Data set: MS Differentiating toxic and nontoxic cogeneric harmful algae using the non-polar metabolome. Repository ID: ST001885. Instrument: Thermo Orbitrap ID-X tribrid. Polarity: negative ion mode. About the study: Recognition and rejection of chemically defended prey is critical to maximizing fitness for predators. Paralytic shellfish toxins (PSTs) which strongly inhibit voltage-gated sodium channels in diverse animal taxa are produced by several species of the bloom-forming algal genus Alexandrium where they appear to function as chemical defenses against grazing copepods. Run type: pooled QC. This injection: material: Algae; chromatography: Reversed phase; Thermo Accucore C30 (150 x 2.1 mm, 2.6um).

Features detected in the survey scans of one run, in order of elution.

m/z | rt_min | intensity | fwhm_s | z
1043.561 | 3.77 | 1.7e5 | 6 | 1
634.505 | 3.77 | 1.6e5 | 3 | -
709.526 | 3.77 | 1.5e5 | 5 | 1
916.535 | 3.78 | 3.8e5 | 3 | -
607.567 | 3.78 | 3.5e5 | 3 | 1
655.458 | 3.78 | 3.0e5 | 2 | -
698.468 | 3.78 | 3.0e5 | 3 | -
765.516 | 3.78 | 2.8e5 | 4 | 1
905.544 | 3.78 | 2.5e5 | 6 | 1
649.468 | 3.78 | 2.4e5 | 4 | 1
630.474 | 3.78 | 2.0e5 | 3 | -
906.631 | 3.78 | 1.8e5 | 3 | -
830.534 | 3.78 | 1.4e5 | 3 | 1
453.432 | 3.78 | 1.1e5 | 10 | -
204.989 | 3.78 | 1.1e5 | 18 | -
776.545 | 3.79 | 1.2e5 | 6 | 1
455.014 | 3.79 | 1.1e5 | 17 | -
1759.194 | 3.80 | 1.9e5 | 3 | 1
1455.055 | 3.80 | 1.5e5 | 3 | 1
912.582 | 3.81 | 7.3e5 | 10 | 1
1897.246 | 3.81 | 1.6e5 | 4 | 1
721.502 | 3.82 | 1.6e5 | 4 | -
851.624 | 3.82 | 1.3e5 | 6 | -
837.652 | 3.83 | 1.3e5 | 6 | -
834.567 | 3.84 | 7.7e5 | 7 | 1
785.566 | 3.84 | 1.3e5 | 4 | 1
880.599 | 3.85 | 3.6e5 | 9 | 1
846.529 | 3.85 | 3.1e5 | 6 | 1
784.574 | 3.85 | 2.5e5 | 6 | 1
1544.160 | 3.86 | 1.7e5 | 5 | 1
716.487 | 3.86 | 1.4e5 | 5 | -
1519.090 | 3.87 | 2.0e5 | 5 | 1
1607.172 | 3.88 | 4.8e5 | 7 | 1
720.496 | 3.89 | 7.1e5 | 8 | 1
972.627 | 3.91 | 5.6e5 | 4 | 1
688.516 | 3.91 | 4.9e5 | 3 | 1
1543.084 | 3.91 | 3.1e5 | 3 | 1
1365.950 | 3.91 | 2.9e5 | 3 | 1
551.506 | 3.91 | 1.9e5 | 4 | 1
748.484 | 3.92 | 5.5e5 | 3 | -
772.558 | 3.92 | 4.9e5 | 4 | 1
585.328 | 3.92 | 4.3e5 | 4 | 1
671.510 | 3.92 | 4.1e5 | 6 | 1
623.562 | 3.92 | 3.4e5 | 5 | 1
481.427 | 3.92 | 3.0e5 | 4 | -
635.562 | 3.92 | 2.8e5 | 4 | 1
313.079 | 3.92 | 2.5e5 | 5 | -
521.459 | 3.92 | 2.2e5 | 5 | 1
649.468 | 3.92 | 2.0e5 | 3 | 1
649.577 | 3.92 | 2.0e5 | 11 | -
700.477 | 3.92 | 1.7e5 | 3 | -
875.562 | 3.92 | 1.6e5 | 4 | -
239.060 | 3.92 | 1.5e5 | 6 | -
745.511 | 3.92 | 1.5e5 | 3 | -
631.334 | 3.92 | 1.4e5 | 4 | -
451.416 | 3.92 | 1.3e5 | 3 | -
639.495 | 3.92 | 1.2e5 | 4 | -
679.588 | 3.92 | 1.2e5 | 3 | 1
999.498 | 3.92 | 1.1e5 | 3 | 1
550.449 | 3.93 | 5.0e5 | 4 | 1
1043.561 | 3.93 | 4.0e5 | 3 | 1
586.484 | 3.93 | 2.9e5 | 3 | 1
811.475 | 3.93 | 2.4e5 | 4 | 1
819.451 | 3.93 | 1.8e5 | 3 | -
736.493 | 3.93 | 1.5e5 | 4 | -
861.517 | 3.93 | 1.2e5 | 3 | -
165.041 | 3.93 | 1.1e5 | 4 | -
762.529 | 3.94 | 6.1e5 | 6 | 1
1013.514 | 3.94 | 4.1e5 | 6 | 1
697.501 | 3.94 | 3.9e5 | 6 | 1
669.450 | 3.94 | 3.2e5 | 9 | 1
1615.129 | 3.94 | 2.4e5 | 3 | 1
862.626 | 3.94 | 1.8e5 | 5 | 1
622.460 | 3.94 | 1.5e5 | 4 | 1
638.500 | 3.94 | 1.3e5 | 5 | -
158.975 | 3.94 | 3.6e5 | 4 | -
1560.027 | 3.94 | 3.3e5 | 3 | 1
825.531 | 3.94 | 1.1e5 | 7 | 1
1433.002 | 3.95 | 2.4e5 | 3 | 1
851.508 | 3.95 | 2.1e5 | 4 | 1
929.525 | 3.95 | 1.6e5 | 3 | 1
674.476 | 3.95 | 1.6e5 | 5 | -
231.932 | 3.95 | 1.5e5 | 10 | -
871.558 | 3.95 | 1.4e5 | 5 | 1
469.402 | 3.95 | 1.3e5 | 3 | -
883.519 | 3.96 | 7.6e5 | 5 | 1
1632.071 | 3.96 | 7.1e5 | 3 | 1
996.658 | 3.96 | 3.7e5 | 4 | 1
977.601 | 3.96 | 2.4e5 | 6 | 1
644.473 | 3.96 | 1.8e5 | 5 | 1
915.457 | 3.96 | 1.7e5 | 3 | 1
1654.053 | 3.96 | 1.4e5 | 4 | 1
1780.145 | 3.96 | 1.2e5 | 3 | 1
850.560 | 3.97 | 1.7e5 | 4 | 1
1123.664 | 3.97 | 1.7e5 | 5 | 1
1040.901 | 3.98 | 2.1e5 | 3 | 1
1567.092 | 3.98 | 1.8e5 | 3 | 1
597.452 | 3.98 | 1.7e5 | 4 | -
651.484 | 3.98 | 1.4e5 | 4 | -
1239.972 | 3.99 | 4.5e5 | 3 | 1
715.500 | 3.99 | 3.2e5 | 6 | 1
772.513 | 3.99 | 2.6e5 | 4 | 1
1001.565 | 3.99 | 2.5e5 | 10 | 1
876.576 | 3.99 | 2.3e5 | 4 | 1
745.541 | 3.99 | 2.0e5 | 4 | 1
790.561 | 3.99 | 1.9e5 | 4 | 1
697.526 | 3.99 | 1.8e5 | 3 | -
1066.917 | 3.99 | 1.7e5 | 3 | 1
750.553 | 3.99 | 1.7e5 | 3 | -
864.546 | 3.99 | 1.6e5 | 4 | 1
951.507 | 3.99 | 1.6e5 | 4 | -
786.530 | 3.99 | 1.4e5 | 4 | -
836.572 | 3.99 | 1.4e5 | 5 | -
771.518 | 3.99 | 1.4e5 | 3 | -
609.546 | 3.99 | 1.1e5 | 6 | -
501.396 | 4.00 | 6.0e5 | 4 | 1
909.580 | 4.00 | 5.9e5 | 4 | 1
717.495 | 4.00 | 5.1e5 | 4 | 1
985.519 | 4.00 | 4.3e5 | 4 | 1
725.481 | 4.00 | 3.3e5 | 4 | 1
495.443 | 4.00 | 2.7e5 | 6 | -
712.492 | 4.00 | 2.4e5 | 5 | 1
383.353 | 4.00 | 2.2e5 | 4 | -
883.848 | 4.00 | 1.8e5 | 3 | 1
159.975 | 4.00 | 1.7e5 | 5 | -
565.520 | 4.00 | 1.6e5 | 6 | 1
621.546 | 4.00 | 1.5e5 | 5 | -
751.645 | 4.00 | 1.1e5 | 2 | -
583.414 | 4.01 | 7.4e5 | 4 | 1
486.428 | 4.01 | 1.6e5 | 3 | -
835.569 | 4.02 | 2.9e5 | 6 | -
1173.714 | 4.02 | 2.6e5 | 5 | 1
699.465 | 4.02 | 2.3e5 | 5 | 1
949.570 | 4.02 | 2.3e5 | 4 | 1
911.482 | 4.02 | 2.3e5 | 4 | 1
1054.917 | 4.02 | 2.2e5 | 3 | 1
537.426 | 4.02 | 1.9e5 | 6 | -
623.536 | 4.02 | 1.3e5 | 5 | -
971.554 | 4.03 | 4.8e5 | 4 | 1
648.453 | 4.03 | 2.5e5 | 4 | -
655.515 | 4.03 | 2.0e5 | 5 | -
850.536 | 4.03 | 1.8e5 | 4 | 1
387.097 | 4.04 | 5.5e5 | 4 | 1
1080.933 | 4.04 | 4.1e5 | 3 | 1
889.578 | 4.04 | 2.7e5 | 4 | 1
1094.242 | 4.04 | 2.2e5 | 3 | 1
1093.241 | 4.04 | 1.8e5 | 4 | -
240.060 | 4.04 | 1.7e5 | 4 | -
166.040 | 4.04 | 1.5e5 | 3 | -
388.097 | 4.04 | 1.4e5 | 4 | -
387.026 | 4.04 | 1.3e5 | 3 | -
223.029 | 4.05 | 5.2e5 | 4 | -
314.078 | 4.05 | 3.6e5 | 4 | -
1015.226 | 4.05 | 2.7e5 | 4 | 1
1139.232 | 4.05 | 2.0e5 | 4 | 1
173.436 | 4.05 | 1.9e5 | 12 | -
1003.584 | 4.05 | 1.2e5 | 3 | -
705.542 | 4.05 | 1.1e5 | 4 | -
970.527 | 4.05 | 1.1e5 | 8 | -
1645.195 | 4.05 | 1.1e5 | 3 | -
816.576 | 4.06 | 3.7e5 | 4 | 1
743.511 | 4.06 | 2.3e5 | 6 | 1
158.975 | 4.06 | 5.6e5 | 4 | -
1616.113 | 4.06 | 1.9e5 | 3 | 1
1684.113 | 4.06 | 1.4e5 | 4 | 1
1451.016 | 4.06 | 1.3e5 | 3 | -
798.573 | 4.08 | 4.6e5 | 5 | 1
742.519 | 4.08 | 3.7e5 | 7 | 1
797.516 | 4.08 | 2.9e5 | 4 | 1
876.552 | 4.08 | 2.4e5 | 5 | 1
1610.018 | 4.08 | 1.3e5 | 4 | 1
1030.523 | 4.08 | 1.3e5 | 5 | -
1593.111 | 4.09 | 2.6e5 | 4 | 1
521.459 | 4.09 | 2.1e5 | 6 | 1
882.559 | 4.09 | 1.2e5 | 4 | -
621.582 | 4.10 | 3.5e5 | 8 | -
902.567 | 4.10 | 2.9e5 | 6 | 1
1041.545 | 4.10 | 2.7e5 | 6 | 1
675.484 | 4.10 | 2.3e5 | 7 | -
173.435 | 4.10 | 2.2e5 | 18 | -
1155.930 | 4.10 | 1.3e5 | 4 | 1
652.596 | 4.10 | 1.1e5 | 5 | -
893.439 | 4.10 | 1.1e5 | 4 | -
619.567 | 4.11 | 6.4e5 | 6 | 1
586.483 | 4.11 | 5.6e5 | 2 | 1
197.808 | 4.11 | 5.4e5 | 5 | -
1417.981 | 4.11 | 3.8e5 | 4 | 1
653.511 | 4.11 | 3.6e5 | 5 | 1
663.593 | 4.11 | 2.5e5 | 12 | 1
873.537 | 4.11 | 2.3e5 | 4 | 1
199.805 | 4.11 | 2.3e5 | 5 | -
1015.529 | 4.11 | 2.3e5 | 4 | 1
745.526 | 4.11 | 2.3e5 | 6 | -
465.432 | 4.11 | 1.8e5 | 6 | -
565.520 | 4.11 | 1.7e5 | 6 | -
847.604 | 4.11 | 1.3e5 | 5 | -
661.468 | 4.11 | 1.2e5 | 3 | -
495.454 | 4.12 | 4.8e5 | 4 | 1
195.811 | 4.12 | 4.0e5 | 5 | -
971.503 | 4.12 | 3.9e5 | 4 | 1
992.584 | 4.12 | 1.1e5 | 6 | -
714.531 | 4.13 | 3.8e5 | 4 | 1
608.570 | 4.13 | 2.1e5 | 7 | -
751.497 | 4.13 | 2.0e5 | 3 | 1
693.604 | 4.13 | 1.6e5 | 6 | 1
591.535 | 4.13 | 1.1e5 | 6 | -
1531.086 | 4.13 | 1.1e5 | 3 | 1
827.547 | 4.13 | 1.1e5 | 4 | -
637.577 | 4.14 | 3.4e5 | 6 | -
721.460 | 4.14 | 2.1e5 | 4 | 1
679.588 | 4.14 | 1.4e5 | 6 | 1
168.836 | 4.14 | 1.3e5 | 3 | -
516.428 | 4.14 | 1.3e5 | 4 | -
170.833 | 4.14 | 1.3e5 | 3 | -
1060.595 | 4.14 | 1.2e5 | 3 | -
691.588 | 4.14 | 1.1e5 | 15 | -
1034.525 | 4.15 | 6.4e5 | 3 | 1
759.518 | 4.15 | 3.7e5 | 7 | -
1571.054 | 4.15 | 2.8e5 | 6 | 1
845.467 | 4.15 | 2.5e5 | 6 | 1
622.460 | 4.15 | 1.8e5 | 6 | -
551.542 | 4.15 | 1.4e5 | 11 | -
650.581 | 4.15 | 1.2e5 | 8 | -
703.625 | 4.15 | 1.2e5 | 7 | -
909.527 | 4.15 | 1.2e5 | 4 | -
889.549 | 4.16 | 3.1e5 | 5 | 1
373.010 | 4.16 | 1.6e5 | 11 | -
599.433 | 4.16 | 1.2e5 | 3 | -
991.581 | 4.16 | 1.1e5 | 8 | -
681.604 | 4.16 | 1.1e5 | 7 | -
845.545 | 4.17 | 3.4e5 | 5 | 1
825.546 | 4.17 | 2.8e5 | 4 | -
812.509 | 4.17 | 2.6e5 | 4 | 1
776.532 | 4.17 | 2.4e5 | 3 | 1
1600.078 | 4.17 | 2.2e5 | 3 | 1
887.517 | 4.17 | 1.6e5 | 6 | 1
1597.069 | 4.17 | 1.3e5 | 3 | 1
327.233 | 4.17 | 1.1e5 | 17 | -
890.525 | 4.18 | 4.6e5 | 5 | 1
858.610 | 4.18 | 3.5e5 | 4 | 1
701.488 | 4.18 | 2.5e5 | 5 | -
702.531 | 4.18 | 2.5e5 | 3 | 1
762.508 | 4.18 | 2.1e5 | 6 | 1
936.515 | 4.18 | 1.8e5 | 4 | 1
797.558 | 4.18 | 1.2e5 | 4 | -
746.467 | 4.18 | 1.2e5 | 3 | 1
825.494 | 4.18 | 3.0e5 | 4 | 1
1175.271 | 4.18 | 1.1e5 | 5 | 1
779.504 | 4.20 | 4.9e5 | 4 | 1
838.569 | 4.21 | 4.7e5 | 5 | 1
847.558 | 4.21 | 4.2e5 | 5 | 1
870.610 | 4.21 | 3.8e5 | 4 | 1
878.561 | 4.21 | 3.6e5 | 5 | 1
861.560 | 4.21 | 1.7e5 | 6 | -
804.509 | 4.21 | 1.3e5 | 4 | -
870.593 | 4.22 | 2.3e5 | 4 | 1
800.545 | 4.22 | 1.7e5 | 3 | 1
961.611 | 4.22 | 1.7e5 | 5 | 1
764.568 | 4.22 | 1.6e5 | 4 | 1
259.002 | 4.22 | 1.6e5 | 14 | -
724.573 | 4.23 | 3.5e5 | 4 | 1
767.532 | 4.23 | 1.8e5 | 8 | 1
662.476 | 4.23 | 1.7e5 | 4 | -
734.467 | 4.24 | 4.4e5 | 4 | 1
700.484 | 4.24 | 1.9e5 | 5 | -
622.586 | 4.24 | 1.3e5 | 6 | -
248.961 | 4.24 | 1.3e5 | 6 | -
673.449 | 4.24 | 1.3e5 | 6 | -
813.490 | 4.24 | 1.1e5 | 4 | -
574.484 | 4.25 | 6.9e5 | 4 | 1
527.412 | 4.25 | 5.4e5 | 6 | 1
580.539 | 4.25 | 5.3e5 | 7 | 1
607.567 | 4.25 | 4.3e5 | 25 | -
619.567 | 4.25 | 4.0e5 | 7 | -
495.443 | 4.25 | 3.8e5 | 7 | 1
727.515 | 4.25 | 3.8e5 | 4 | 1
535.474 | 4.25 | 3.7e5 | 7 | 1
610.460 | 4.25 | 3.5e5 | 4 | 1
945.577 | 4.25 | 3.2e5 | 3 | 1
701.500 | 4.25 | 3.1e5 | 5 | 1
917.544 | 4.25 | 3.0e5 | 4 | 1
1015.529 | 4.25 | 2.6e5 | 4 | 1
1001.565 | 4.25 | 2.2e5 | 6 | 1
908.611 | 4.25 | 1.9e5 | 4 | 1
779.604 | 4.25 | 1.8e5 | 3 | 1
699.460 | 4.25 | 1.4e5 | 7 | 1
593.515 | 4.25 | 1.4e5 | 6 | -
645.450 | 4.25 | 1.4e5 | 12 | -
743.532 | 4.25 | 1.3e5 | 5 | -
758.579 | 4.25 | 1.3e5 | 7 | -
637.479 | 4.25 | 1.3e5 | 6 | -
677.573 | 4.25 | 1.2e5 | 16 | -
763.646 | 4.25 | 1.1e5 | 17 | -
832.616 | 4.26 | 7.2e5 | 4 | 1
674.468 | 4.26 | 3.4e5 | 5 | -
495.454 | 4.26 | 2.4e5 | 6 | 1
789.511 | 4.26 | 1.7e5 | 4 | 1
631.458 | 4.26 | 1.3e5 | 3 | -
819.484 | 4.27 | 1.6e5 | 6 | 1
969.524 | 4.27 | 1.6e5 | 4 | 1
828.621 | 4.27 | 1.3e5 | 5 | -
1550.088 | 4.27 | 1.1e5 | 3 | -
787.514 | 4.28 | 6.4e5 | 4 | -
677.609 | 4.28 | 5.4e5 | 13 | 1
1057.576 | 4.28 | 5.0e5 | 4 | 1
697.460 | 4.28 | 4.3e5 | 4 | 1
1369.981 | 4.28 | 4.3e5 | 4 | 1
821.467 | 4.28 | 4.3e5 | 5 | 1
911.520 | 4.28 | 4.0e5 | 4 | 1
623.536 | 4.28 | 3.9e5 | 6 | 1
621.582 | 4.28 | 3.5e5 | 11 | -
714.493 | 4.28 | 3.2e5 | 4 | 1
383.353 | 4.28 | 3.0e5 | 7 | 1
651.593 | 4.28 | 2.6e5 | 10 | -
760.513 | 4.28 | 2.6e5 | 4 | 1
999.534 | 4.28 | 2.2e5 | 4 | 1
949.620 | 4.28 | 2.2e5 | 9 | 1
465.432 | 4.28 | 2.1e5 | 5 | -
638.581 | 4.28 | 1.7e5 | 12 | -
922.552 | 4.28 | 1.6e5 | 3 | -
1321.943 | 4.28 | 1.5e5 | 3 | -
846.610 | 4.28 | 1.5e5 | 4 | -
711.484 | 4.28 | 1.4e5 | 4 | -
691.588 | 4.28 | 1.3e5 | 5 | -
814.532 | 4.28 | 1.2e5 | 2 | -
934.521 | 4.28 | 1.1e5 | 3 | -
1287.733 | 4.29 | 5.0e5 | 5 | 1
565.556 | 4.29 | 2.5e5 | 4 | 1
633.582 | 4.29 | 2.3e5 | 6 | -
1397.974 | 4.29 | 1.6e5 | 5 | 1
627.484 | 4.29 | 1.4e5 | 3 | -
760.522 | 4.29 | 1.4e5 | 5 | -
1065.635 | 4.29 | 1.3e5 | 5 | 1
637.541 | 4.29 | 1.2e5 | 6 | -
1041.545 | 4.30 | 5.1e5 | 4 | 1
806.543 | 4.30 | 3.3e5 | 4 | -
600.499 | 4.30 | 2.8e5 | 8 | 1
529.427 | 4.30 | 4.6e5 | 7 | -
1423.054 | 4.30 | 2.8e5 | 3 | 1
467.448 | 4.30 | 2.0e5 | 9 | -
1333.000 | 4.30 | 1.8e5 | 4 | 1
760.483 | 4.30 | 1.7e5 | 6 | 1
1480.075 | 4.31 | 1.2e5 | 3 | -
1272.017 | 4.32 | 3.2e5 | 3 | 1
636.476 | 4.32 | 2.3e5 | 6 | -
1342.025 | 4.33 | 3.5e5 | 3 | 1
195.811 | 4.33 | 2.4e5 | 3 | -
830.592 | 4.33 | 1.9e5 | 4 | 1
199.805 | 4.33 | 1.6e5 | 3 | -
714.508 | 4.34 | 4.7e5 | 6 | 1
197.808 | 4.34 | 3.3e5 | 3 | -
521.470 | 4.34 | 1.7e5 | 5 | -
890.567 | 4.34 | 1.2e5 | 4 | 1
1383.016 | 4.35 | 5.9e5 | 3 | 1
299.099 | 4.35 | 4.0e5 | 23 | -
170.833 | 4.35 | 2.9e5 | 5 | -
806.484 | 4.35 | 2.0e5 | 5 | -
872.626 | 4.35 | 1.9e5 | 3 | 1
530.431 | 4.35 | 1.7e5 | 6 | -
721.635 | 4.35 | 1.7e5 | 14 | -
172.830 | 4.35 | 1.5e5 | 5 | -
719.656 | 4.35 | 1.3e5 | 21 | -
679.490 | 4.36 | 5.0e5 | 4 | 1
632.456 | 4.36 | 3.4e5 | 4 | 1
239.060 | 4.36 | 2.7e5 | 8 | -
823.558 | 4.36 | 2.4e5 | 5 | 1
481.463 | 4.36 | 2.3e5 | 6 | 1
168.836 | 4.36 | 2.0e5 | 5 | -
702.531 | 4.36 | 1.6e5 | 4 | -
877.512 | 4.36 | 1.3e5 | 6 | -
1241.933 | 4.36 | 1.3e5 | 4 | 1
691.661 | 4.36 | 1.2e5 | 8 | -
933.539 | 4.37 | 7.6e5 | 5 | 1
675.568 | 4.37 | 4.9e5 | 5 | 1
578.479 | 4.37 | 2.5e5 | 6 | 1
1498.006 | 4.37 | 2.2e5 | 4 | 1
611.453 | 4.37 | 1.9e5 | 6 | -
999.534 | 4.37 | 1.9e5 | 4 | -
483.454 | 4.37 | 1.4e5 | 4 | -
605.551 | 4.37 | 1.4e5 | 11 | -
647.598 | 4.37 | 1.2e5 | 22 | -
255.233 | 4.37 | 1.2e5 | 5 | -
633.485 | 4.37 | 1.2e5 | 4 | -
743.532 | 4.38 | 6.1e5 | 5 | 1
749.473 | 4.38 | 2.8e5 | 4 | 1
869.500 | 4.38 | 2.3e5 | 3 | 1
781.547 | 4.38 | 2.1e5 | 6 | 1
774.495 | 4.38 | 2.1e5 | 4 | 1
549.490 | 4.38 | 1.9e5 | 9 | 1
725.532 | 4.38 | 1.5e5 | 5 | -
852.585 | 4.38 | 1.4e5 | 3 | -
1524.004 | 4.38 | 1.2e5 | 4 | 1
916.583 | 4.39 | 1.1e5 | 4 | -
721.503 | 4.40 | 4.4e5 | 4 | 1
981.487 | 4.40 | 2.4e5 | 4 | 1
509.459 | 4.40 | 2.3e5 | 15 | -
973.561 | 4.40 | 2.0e5 | 4 | 1
1090.253 | 4.40 | 1.9e5 | 6 | 1
987.521 | 4.40 | 1.5e5 | 6 | -
1261.020 | 4.40 | 1.5e5 | 4 | -
